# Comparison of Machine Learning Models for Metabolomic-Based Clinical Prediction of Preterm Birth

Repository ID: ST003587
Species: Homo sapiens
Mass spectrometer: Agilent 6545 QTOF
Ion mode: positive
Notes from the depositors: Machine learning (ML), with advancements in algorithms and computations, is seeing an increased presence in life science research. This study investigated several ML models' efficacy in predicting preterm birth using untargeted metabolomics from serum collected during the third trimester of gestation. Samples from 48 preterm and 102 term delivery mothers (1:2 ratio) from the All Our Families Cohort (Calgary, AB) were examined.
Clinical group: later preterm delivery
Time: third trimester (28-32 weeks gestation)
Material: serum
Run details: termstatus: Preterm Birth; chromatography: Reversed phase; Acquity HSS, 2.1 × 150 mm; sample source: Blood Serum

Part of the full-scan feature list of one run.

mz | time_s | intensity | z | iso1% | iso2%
447.131 | 208 | 5.4e2 | - | - | -
142.539 | 208 | 5.3e2 | - | - | -
335.089 | 208 | 5.0e2 | - | - | -
462.219 | 208 | 4.3e2 | - | - | -
506.245 | 209 | 2.1e3 | 1 | 25 | -
122.025 | 209 | 5.2e2 | - | - | -
635.323 | 209 | 5.0e2 | - | - | -
431.225 | 209 | 2.7e3 | - | - | -
229.104 | 209 | 2.5e3 | - | - | -
394.232 | 209 | 2.2e3 | - | - | -
195.063 | 209 | 1.3e3 | - | - | -
247.114 | 209 | 9.5e2 | - | - | -
420.209 | 209 | 5.4e2 | - | - | -
212.090 | 209 | 4.5e2 | - | - | -
256.115 | 209 | 4.5e2 | - | - | -
515.282 | 210 | 1.1e3 | 1 | 29 | -
346.176 | 210 | 5.0e2 | - | - | -
270.096 | 210 | 4.3e2 | - | - | -
271.114 | 210 | 1.5e3 | - | - | -
277.124 | 210 | 1.3e3 | - | - | -
301.124 | 210 | 1.2e3 | - | - | -
238.106 | 210 | 6.8e2 | - | - | -
208.103 | 210 | 4.8e2 | - | - | -
349.145 | 210 | 8.2e2 | - | - | -
464.234 | 210 | 6.1e2 | - | - | -
395.235 | 210 | 4.6e2 | - | - | -
114.091 | 210 | 1.5e3 | - | - | -
200.089 | 210 | 1.3e3 | - | - | -
321.150 | 210 | 7.4e2 | - | - | -
335.165 | 211 | 1.9e3 | - | - | -
289.124 | 211 | 1.9e3 | - | - | -
136.073 | 211 | 5.2e2 | - | - | -
299.112 | 211 | 4.8e2 | - | - | -
269.098 | 211 | 2.2e3 | - | - | -
172.052 | 211 | 1.1e3 | - | - | -
255.132 | 211 | 4.5e2 | - | - | -
281.112 | 212 | 2.3e3 | - | - | -
236.128 | 212 | 2.3e3 | 1 | 16 | -
284.159 | 212 | 4.9e2 | - | - | -
209.138 | 212 | 4.4e2 | - | - | -
173.107 | 212 | 1.7e3 | - | - | -
168.063 | 212 | 1.3e3 | - | - | -
237.159 | 212 | 7.3e2 | - | - | -
233.063 | 212 | 1.1e3 | - | - | -
189.123 | 212 | 9.8e2 | - | - | -
177.051 | 212 | 6.3e2 | - | - | -
199.156 | 212 | 5.9e2 | - | - | -
115.075 | 212 | 4.8e2 | - | - | -
102.091 | 213 | 8.3e2 | - | - | -
259.114 | 213 | 7.9e2 | - | - | -
315.140 | 213 | 6.8e2 | - | - | -
197.128 | 213 | 4.6e2 | - | - | -
432.208 | 214 | 1.9e3 | - | - | -
231.169 | 214 | 1.0e3 | - | - | -
337.172 | 214 | 6.2e2 | - | - | -
331.134 | 214 | 4.3e2 | - | - | -
404.214 | 214 | 1.8e3 | 1 | 21 | -
167.067 | 214 | 9.1e2 | - | - | -
240.121 | 214 | 4.9e2 | - | - | -
556.308 | 214 | 4.7e2 | - | - | -
171.062 | 214 | 1.0e3 | - | - | -
105.525 | 215 | 2.4e3 | - | - | -
153.052 | 215 | 2.4e3 | - | - | -
291.139 | 215 | 1.3e3 | - | - | -
131.036 | 215 | 1.1e3 | - | - | -
210.043 | 215 | 8.4e2 | - | - | -
150.044 | 215 | 5.9e2 | - | - | -
261.136 | 215 | 2.8e3 | - | - | -
319.162 | 215 | 2.1e3 | 1 | 22 | -
113.059 | 215 | 2.0e3 | - | - | -
305.096 | 215 | 1.1e3 | - | - | -
261.064 | 215 | 8.7e2 | - | - | -
275.136 | 215 | 8.6e2 | - | - | -
96.520 | 215 | 8.1e2 | - | - | -
299.145 | 215 | 8.0e2 | - | - | -
448.240 | 215 | 7.4e2 | - | - | -
103.590 | 215 | 7.4e2 | - | - | -
122.095 | 215 | 5.1e2 | - | - | -
327.077 | 215 | 5.1e2 | - | - | -
542.293 | 215 | 3.0e3 | - | - | -
151.032 | 215 | 2.1e3 | - | - | -
126.091 | 215 | 1.6e3 | - | - | -
543.283 | 215 | 8.9e2 | - | - | -
226.015 | 215 | 5.8e2 | - | - | -
433.212 | 215 | 4.7e2 | - | - | -
193.045 | 215 | 4.4e2 | - | - | -
215.022 | 215 | 4.4e2 | - | - | -
209.128 | 216 | 2.8e3 | 1 | 12 | -
148.112 | 216 | 7.4e2 | - | - | -
165.138 | 216 | 5.9e2 | - | - | -
177.069 | 216 | 5.2e2 | - | - | -
200.127 | 216 | 5.6e2 | - | - | -
298.125 | 216 | 5.0e2 | - | - | -
410.226 | 216 | 1.1e3 | - | - | -
211.057 | 216 | 5.3e2 | - | - | -
182.080 | 217 | 2.4e3 | - | - | -
158.117 | 217 | 1.4e3 | - | - | -
221.078 | 217 | 1.3e3 | - | - | -
263.080 | 217 | 8.5e2 | - | - | -
154.084 | 217 | 7.2e2 | - | - | -
109.041 | 217 | 4.5e2 | - | - | -
239.088 | 217 | 1.1e3 | - | - | -
159.065 | 217 | 4.9e2 | - | - | -
212.089 | 217 | 4.4e2 | - | - | -
168.099 | 218 | 1.1e3 | - | - | -
208.094 | 218 | 1.1e3 | - | - | -
132.102 | 218 | 7.4e2 | - | - | -
259.078 | 218 | 7.7e2 | - | - | -
345.150 | 218 | 7.1e2 | - | - | -
189.123 | 218 | 1.2e3 | - | - | -
478.250 | 218 | 1.2e3 | 1 | 26 | -
467.175 | 218 | 9.2e2 | - | - | -
244.154 | 219 | 4.3e2 | - | - | -
208.133 | 220 | 5.2e2 | - | - | -
90.976 | 220 | 5.1e2 | - | - | -
125.535 | 220 | 6.5e2 | - | - | -
153.578 | 220 | 5.4e2 | - | - | -
122.546 | 220 | 5.4e2 | - | - | -
97.537 | 220 | 5.3e2 | - | - | -
106.041 | 220 | 5.0e2 | - | - | -
102.091 | 221 | 2.9e3 | - | - | -
96.080 | 221 | 6.7e2 | - | - | -
133.065 | 221 | 5.8e2 | - | - | -
124.007 | 221 | 4.9e2 | - | - | -
117.549 | 221 | 2.2e3 | - | - | -
171.099 | 221 | 9.7e2 | - | - | -
234.109 | 221 | 9.1e2 | - | - | -
413.214 | 221 | 8.4e2 | - | - | -
198.083 | 221 | 4.8e2 | - | - | -
214.015 | 221 | 4.4e2 | - | - | -
76.523 | 221 | 5.7e2 | - | - | -
155.154 | 221 | 5.6e2 | - | - | -
303.140 | 222 | 1.6e3 | - | - | -
158.096 | 222 | 1.2e3 | - | - | -
172.097 | 222 | 5.2e2 | - | - | -
255.170 | 222 | 2.1e3 | 1 | 16 | -
344.156 | 222 | 1.0e3 | - | - | -
184.097 | 222 | 4.5e2 | - | - | -
287.160 | 223 | 1.5e3 | 2 | 36 | -
321.136 | 223 | 5.8e2 | - | - | -
161.065 | 223 | 2.7e3 | 2 | 16 | -
213.109 | 223 | 2.1e3 | 1 | 13 | -
367.126 | 223 | 1.0e3 | - | - | -
238.105 | 223 | 6.4e2 | - | - | -
177.051 | 223 | 5.9e2 | - | - | -
255.087 | 223 | 4.9e2 | - | - | -
209.137 | 224 | 1.4e3 | - | - | -
110.535 | 224 | 8.5e2 | - | - | -
102.032 | 224 | 7.2e2 | - | - | -
142.054 | 224 | 6.1e2 | - | - | -
114.055 | 224 | 4.9e2 | - | - | -
163.073 | 224 | 2.2e3 | - | - | -
225.043 | 224 | 2.0e3 | - | - | -
207.063 | 224 | 1.9e3 | - | - | -
131.049 | 224 | 1.8e3 | - | - | -
81.018 | 224 | 1.5e3 | - | - | -
136.046 | 224 | 7.9e2 | - | - | -
297.129 | 224 | 6.1e2 | - | - | -
180.578 | 224 | 5.8e2 | - | - | -
122.045 | 225 | 1.9e3 | - | - | -
249.070 | 225 | 7.8e2 | - | - | -
200.089 | 225 | 7.5e2 | - | - | -
130.030 | 225 | 7.0e2 | - | - | -
243.054 | 225 | 5.4e2 | - | - | -
142.544 | 225 | 5.3e2 | - | - | -
291.131 | 225 | 4.4e2 | - | - | -
240.120 | 225 | 1.2e3 | - | - | -
187.096 | 225 | 8.4e2 | - | - | -
169.086 | 225 | 8.2e2 | - | - | -
335.157 | 225 | 5.6e2 | - | - | -
151.077 | 225 | 4.9e2 | - | - | -
273.129 | 225 | 4.6e2 | - | - | -
653.361 | 226 | 1.0e3 | 1 | 44 | -
252.133 | 226 | 8.8e2 | - | - | -
352.222 | 226 | 5.3e2 | - | - | -
159.112 | 226 | 7.0e2 | - | - | -
88.932 | 226 | 4.9e2 | - | - | -
330.177 | 227 | 1.5e3 | - | - | -
239.138 | 227 | 5.3e2 | - | - | -
129.102 | 227 | 1.3e3 | - | - | -
333.114 | 227 | 9.5e2 | - | - | -
155.106 | 227 | 5.6e2 | - | - | -
171.063 | 227 | 4.9e2 | - | - | -
195.098 | 227 | 2.6e3 | - | - | -
359.166 | 227 | 6.8e2 | - | - | -
140.107 | 228 | 1.1e3 | - | - | -
214.143 | 228 | 7.6e2 | - | - | -
91.006 | 228 | 4.4e2 | - | - | -
190.084 | 228 | 7.2e2 | - | - | -
617.314 | 228 | 5.2e2 | - | - | -
388.182 | 228 | 4.9e2 | - | - | -
193.083 | 229 | 1.6e3 | - | - | -
448.240 | 229 | 7.8e2 | - | - | -
133.538 | 229 | 7.4e2 | - | - | -
432.208 | 229 | 5.4e2 | - | - | -
545.292 | 229 | 2.9e3 | - | - | -
171.112 | 229 | 1.8e3 | - | - | -
315.147 | 229 | 7.8e2 | - | - | -
283.114 | 229 | 7.4e2 | - | - | -
501.266 | 229 | 5.3e2 | - | - | -
410.227 | 229 | 4.3e2 | - | - | -
556.308 | 229 | 5.9e2 | - | - | -
464.235 | 229 | 5.0e2 | - | - | -
178.083 | 230 | 1.6e3 | - | - | -
321.149 | 230 | 8.7e2 | - | - | -
125.107 | 230 | 8.2e2 | - | - | -
281.133 | 230 | 4.3e2 | - | - | -
271.114 | 230 | 1.8e3 | - | - | -
102.091 | 230 | 1.3e3 | - | - | -
144.102 | 230 | 1.2e3 | - | - | -
295.128 | 230 | 7.3e2 | - | - | -
546.295 | 230 | 7.0e2 | - | - | -
197.128 | 230 | 7.1e2 | - | - | -
151.076 | 230 | 4.8e2 | - | - | -
243.083 | 231 | 1.6e3 | - | - | -
301.125 | 231 | 4.6e2 | - | - | -
248.126 | 231 | 4.6e2 | - | - | -
483.256 | 231 | 1.8e3 | - | - | -
139.075 | 231 | 6.8e2 | - | - | -
160.169 | 231 | 6.1e2 | - | - | -
230.107 | 231 | 5.1e2 | - | - | -
246.169 | 231 | 2.7e3 | 1 | 17 | -
269.125 | 231 | 2.5e3 | - | - | -
188.070 | 231 | 1.6e3 | - | - | -
361.171 | 231 | 6.4e2 | - | - | -
335.165 | 232 | 8.1e2 | - | - | -
245.134 | 232 | 6.6e2 | - | - | -
291.131 | 232 | 6.1e2 | - | - | -
269.098 | 232 | 5.4e2 | - | - | -
225.073 | 232 | 3.0e3 | - | - | -
270.130 | 232 | 1.2e3 | - | - | -
294.132 | 232 | 5.5e2 | - | - | -
484.259 | 232 | 4.4e2 | - | - | -
285.129 | 232 | 1.4e3 | - | - | -
307.127 | 232 | 5.2e2 | - | - | -
215.089 | 233 | 1.8e3 | - | - | -
505.300 | 233 | 1.7e3 | 1 | 28 | -
123.091 | 233 | 6.7e2 | - | - | -
524.282 | 233 | 6.6e2 | - | - | -
202.179 | 233 | 4.5e2 | - | - | -
195.098 | 233 | 2.9e3 | - | - | -
195.062 | 233 | 1.2e3 | - | - | -
196.094 | 234 | 1.6e3 | - | - | -
91.504 | 234 | 4.6e2 | - | - | -
138.091 | 234 | 7.1e2 | - | - | -
257.135 | 234 | 6.6e2 | - | - | -
153.052 | 234 | 4.5e2 | - | - | -
193.046 | 235 | 1.7e3 | - | - | -
191.044 | 235 | 6.7e2 | - | - | -
171.065 | 235 | 6.1e2 | - | - | -
199.057 | 235 | 1.9e3 | - | - | -
194.079 | 235 | 5.0e2 | - | - | -
250.083 | 235 | 4.5e2 | - | - | -
233.125 | 235 | 1.6e3 | - | - | -
158.095 | 235 | 4.5e2 | - | - | -
330.178 | 236 | 1.2e3 | - | - | -
359.166 | 236 | 7.4e2 | - | - | -
125.541 | 236 | 5.0e2 | - | - | -
374.203 | 236 | 2.6e3 | 1 | 20 | -
243.119 | 236 | 1.8e3 | 1 | 15 | -
179.127 | 236 | 1.3e3 | - | - | -
478.250 | 236 | 9.1e2 | - | - | -
295.131 | 236 | 5.1e2 | - | - | -
144.102 | 236 | 1.7e3 | - | - | -
147.041 | 236 | 1.2e3 | - | - | -
208.094 | 236 | 1.1e3 | - | - | -
521.295 | 236 | 6.6e2 | - | - | -
88.039 | 236 | 5.7e2 | - | - | -
109.041 | 236 | 4.4e2 | - | - | -
171.112 | 237 | 2.8e3 | - | - | -
404.214 | 237 | 2.0e3 | - | - | -
125.059 | 237 | 1.9e3 | - | - | -
122.096 | 237 | 1.9e3 | - | - | -
289.124 | 237 | 1.6e3 | - | - | -
191.030 | 237 | 8.3e2 | - | - | -
125.107 | 237 | 6.7e2 | - | - | -
160.133 | 237 | 5.6e2 | - | - | -
344.226 | 237 | 2.8e3 | 1 | 15 | -
327.200 | 237 | 1.2e3 | - | - | -
194.117 | 237 | 7.7e2 | - | - | -
256.118 | 237 | 4.6e2 | - | - | -
239.125 | 238 | 2.4e3 | 1 | 12 | -
176.068 | 238 | 1.2e3 | - | - | -
183.078 | 238 | 1.1e3 | - | - | -
303.131 | 238 | 9.9e2 | - | - | -
263.074 | 238 | 7.9e2 | - | - | -
255.169 | 238 | 6.0e2 | - | - | -
101.020 | 238 | 5.4e2 | - | - | -
163.038 | 238 | 2.3e3 | - | - | -
192.063 | 238 | 1.4e3 | - | - | -
170.081 | 238 | 5.4e2 | - | - | -
343.030 | 238 | 4.6e2 | - | - | -
381.103 | 238 | 4.7e2 | - | - | -
101.950 | 239 | 1.3e3 | - | - | -
499.250 | 239 | 6.0e2 | - | - | -
320.124 | 239 | 4.9e2 | - | - | -
183.100 | 239 | 2.1e3 | - | - | -
211.057 | 239 | 8.0e2 | - | - | -
386.203 | 239 | 1.2e3 | - | - | -
183.062 | 240 | 2.6e3 | - | - | -
654.346 | 240 | 8.4e2 | 1 | 39 | -
360.195 | 240 | 6.2e2 | - | - | -
590.321 | 240 | 4.7e2 | - | - | -
388.219 | 240 | 1.6e3 | 1 | 19 | -
158.048 | 240 | 5.6e2 | - | - | -
151.073 | 240 | 1.1e3 | - | - | -
189.013 | 240 | 9.5e2 | - | - | -
764.430 | 240 | 9.1e2 | - | - | -
305.149 | 240 | 6.1e2 | - | - | -
559.308 | 241 | 1.2e3 | 1 | 32 | -
516.285 | 241 | 7.4e2 | - | - | -
839.450 | 241 | 4.8e2 | - | - | -
603.334 | 241 | 4.4e2 | - | - | -
95.086 | 241 | 6.0e2 | - | - | -
215.022 | 241 | 5.7e2 | - | - | -
210.043 | 241 | 4.7e2 | - | - | -
700.387 | 241 | 1.6e3 | 1 | 31 | -
589.319 | 241 | 1.4e3 | - | - | -
257.098 | 241 | 1.0e3 | - | - | -
198.110 | 241 | 9.9e2 | - | - | -
728.381 | 241 | 5.9e2 | - | - | -
226.105 | 242 | 5.3e2 | - | - | -
255.119 | 242 | 1.7e3 | - | - | -
667.377 | 242 | 8.0e2 | - | - | -
158.118 | 242 | 7.6e2 | - | - | -
307.161 | 242 | 5.3e2 | - | - | -
276.147 | 243 | 7.7e2 | - | - | -
317.154 | 243 | 4.3e2 | - | - | -
196.058 | 243 | 6.4e2 | - | - | -
112.533 | 243 | 5.9e2 | - | - | -
189.050 | 243 | 1.6e3 | - | - | -
183.033 | 243 | 5.7e2 | - | - | -
536.270 | 243 | 5.2e2 | - | - | -
301.151 | 243 | 4.6e2 | - | - | -
213.073 | 244 | 4.7e2 | - | - | -
463.290 | 244 | 7.9e2 | - | - | -
616.368 | 245 | 9.7e2 | 1 | 42 | -
165.048 | 245 | 9.5e2 | - | - | -
300.149 | 245 | 2.3e3 | - | - | -
100.075 | 245 | 1.3e3 | - | - | -
524.282 | 245 | 8.5e2 | 1 | 41 | -
185.078 | 245 | 2.1e3 | - | - | -
297.129 | 245 | 7.1e2 | - | - | -
169.084 | 245 | 6.4e2 | - | - | -
449.243 | 245 | 5.4e2 | - | - | -
331.135 | 245 | 5.0e2 | - | - | -
308.688 | 246 | 6.6e2 | - | - | -
414.199 | 246 | 6.5e2 | - | - | -
115.040 | 246 | 5.6e2 | - | - | -
202.596 | 246 | 5.0e2 | - | - | -
197.115 | 246 | 5.0e2 | - | - | -
209.078 | 246 | 2.8e3 | 1 | 12 | -
441.245 | 246 | 1.0e3 | - | - | -
594.324 | 247 | 1.3e3 | 1 | 41 | -
640.359 | 247 | 1.1e3 | - | - | -
275.079 | 247 | 6.2e2 | - | - | -
377.140 | 247 | 6.2e2 | - | - | -
138.054 | 247 | 5.8e2 | - | - | -
160.036 | 247 | 4.4e2 | - | - | -
317.206 | 247 | 2.6e3 | 1 | 17 | -
632.363 | 247 | 5.1e2 | - | - | -
335.658 | 247 | 4.8e2 | - | - | -
271.114 | 247 | 4.6e2 | - | - | -
255.083 | 247 | 1.2e3 | - | - | -
542.300 | 247 | 1.2e3 | - | - | -
142.976 | 247 | 1.0e3 | - | - | -
177.050 | 247 | 4.6e2 | - | - | -
243.083 | 248 | 8.4e2 | - | - | -
398.203 | 248 | 5.2e2 | - | - | -
316.685 | 248 | 5.1e2 | - | - | -
264.124 | 248 | 4.5e2 | - | - | -
254.136 | 248 | 4.5e2 | - | - | -
289.151 | 248 | 7.4e2 | - | - | -
307.161 | 248 | 5.0e2 | - | - | -
227.125 | 248 | 4.4e2 | - | - | -
203.139 | 249 | 1.7e3 | - | - | -
202.084 | 249 | 7.9e2 | - | - | -
186.068 | 249 | 7.4e2 | - | - | -
472.241 | 249 | 4.7e2 | - | - | -
251.124 | 249 | 1.7e3 | 1 | 20 | -
177.100 | 249 | 7.1e2 | - | - | -
163.073 | 249 | 1.4e3 | - | - | -
95.049 | 249 | 7.3e2 | - | - | -
153.090 | 249 | 5.5e2 | - | - | -
371.226 | 249 | 4.8e2 | - | - | -
201.109 | 250 | 9.4e2 | - | - | -
141.090 | 250 | 4.5e2 | - | - | -
205.085 | 250 | 8.9e2 | - | - | -
263.138 | 250 | 7.7e2 | - | - | -
202.596 | 250 | 4.8e2 | - | - | -
265.119 | 250 | 1.8e3 | 1 | 23 | -
221.128 | 250 | 7.3e2 | - | - | -
612.334 | 250 | 5.4e2 | - | - | -
287.099 | 251 | 2.7e3 | 1 | 15 | -
509.271 | 251 | 6.6e2 | - | - | -
753.449 | 251 | 5.6e2 | - | - | -
110.008 | 251 | 4.4e2 | - | - | -
263.052 | 251 | 2.9e3 | 1 | 11 | -
305.147 | 251 | 4.9e2 | - | - | -
140.012 | 251 | 4.3e2 | - | - | -
